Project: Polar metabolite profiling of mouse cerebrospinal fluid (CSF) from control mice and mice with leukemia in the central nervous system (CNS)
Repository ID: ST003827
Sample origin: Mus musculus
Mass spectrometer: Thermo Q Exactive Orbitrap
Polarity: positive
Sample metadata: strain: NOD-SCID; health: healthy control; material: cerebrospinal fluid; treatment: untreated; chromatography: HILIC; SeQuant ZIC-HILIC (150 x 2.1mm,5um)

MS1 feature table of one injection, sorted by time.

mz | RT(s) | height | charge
560.180 | 573 | 2.7e5 | -
292.102 | 575 | 1.5e6 | -
265.102 | 575 | 1.4e6 | -
236.123 | 575 | 8.8e5 | -
267.097 | 575 | 8.7e5 | -
247.044 | 575 | 6.4e5 | -
426.160 | 575 | 6.2e5 | -
145.061 | 575 | 5.8e5 | -
205.118 | 575 | 5.3e5 | -
248.123 | 575 | 5.1e5 | -
369.053 | 575 | 4.9e5 | -
198.076 | 575 | 4.8e5 | -
327.070 | 575 | 4.8e5 | -
302.050 | 575 | 4.6e5 | -
358.123 | 575 | 4.1e5 | -
361.123 | 575 | 3.2e5 | -
302.097 | 575 | 3.0e5 | -
301.066 | 575 | 3.0e5 | -
331.065 | 575 | 2.8e5 | -
436.107 | 575 | 2.7e5 | -
106.086 | 575 | 2.5e5 | -
197.055 | 575 | 2.4e5 | -
229.081 | 576 | 8.7e5 | -
160.108 | 576 | 5.6e5 | -
117.138 | 576 | 5.2e5 | -
329.097 | 576 | 4.5e5 | -
210.087 | 576 | 4.0e5 | -
337.134 | 576 | 2.8e5 | -
212.103 | 576 | 2.4e5 | -
188.055 | 578 | 6.2e5 | -
144.157 | 578 | 2.6e5 | -
233.076 | 579 | 2.4e6 | -
185.055 | 579 | 6.8e5 | -
266.123 | 579 | 5.3e5 | -
398.128 | 579 | 4.9e5 | -
226.070 | 579 | 4.6e5 | -
601.207 | 579 | 3.5e5 | -
323.107 | 579 | 3.2e5 | -
379.133 | 579 | 3.2e5 | -
398.165 | 579 | 3.1e5 | -
414.123 | 579 | 3.1e5 | -
338.144 | 579 | 3.0e5 | -
144.076 | 579 | 2.8e5 | -
176.081 | 579 | 2.6e5 | -
312.128 | 579 | 2.6e5 | -
387.102 | 579 | 2.3e5 | -
298.112 | 581 | 2.1e6 | 1
399.143 | 581 | 1.3e6 | -
219.097 | 581 | 1.3e6 | -
208.081 | 581 | 9.4e5 | -
88.039 | 581 | 6.9e5 | -
403.084 | 581 | 5.4e5 | -
294.117 | 581 | 4.8e5 | -
376.123 | 581 | 4.3e5 | -
209.044 | 581 | 3.6e5 | -
339.102 | 581 | 3.4e5 | -
339.070 | 581 | 2.7e5 | -
168.029 | 581 | 2.0e5 | -
76.039 | 583 | 2.2e6 | -
192.086 | 583 | 2.0e6 | -
110.057 | 583 | 1.4e6 | -
280.102 | 583 | 1.4e6 | -
247.092 | 583 | 1.2e6 | -
150.076 | 583 | 1.1e6 | -
362.107 | 583 | 7.1e5 | -
261.107 | 583 | 5.1e5 | -
370.133 | 583 | 5.0e5 | -
140.034 | 583 | 4.5e5 | -
254.065 | 583 | 2.8e5 | -
400.086 | 583 | 2.8e5 | -
456.170 | 583 | 2.5e5 | -
311.087 | 583 | 2.5e5 | -
312.070 | 583 | 2.4e5 | -
118.061 | 584 | 1.5e6 | -
377.118 | 584 | 1.2e6 | -
407.081 | 584 | 9.7e5 | -
334.112 | 584 | 7.9e5 | -
438.123 | 584 | 7.6e5 | -
359.107 | 584 | 6.5e5 | -
267.118 | 584 | 5.3e5 | -
314.086 | 584 | 5.0e5 | -
388.086 | 584 | 4.9e5 | -
340.086 | 584 | 4.8e5 | -
433.094 | 584 | 4.7e5 | -
216.063 | 584 | 4.5e5 | -
252.072 | 584 | 4.3e5 | -
432.031 | 584 | 4.2e5 | -
346.112 | 584 | 4.2e5 | -
339.138 | 584 | 3.0e5 | -
313.102 | 584 | 2.9e5 | -
100.039 | 584 | 2.8e5 | -
335.096 | 584 | 2.8e5 | -
315.118 | 584 | 2.5e5 | -
242.076 | 586 | 8.2e5 | -
375.091 | 586 | 7.5e5 | -
452.139 | 586 | 6.5e5 | -
424.144 | 586 | 2.6e5 | -
320.097 | 587 | 1.2e6 | -
247.139 | 587 | 1.2e6 | -
70.065 | 587 | 3.9e5 | -
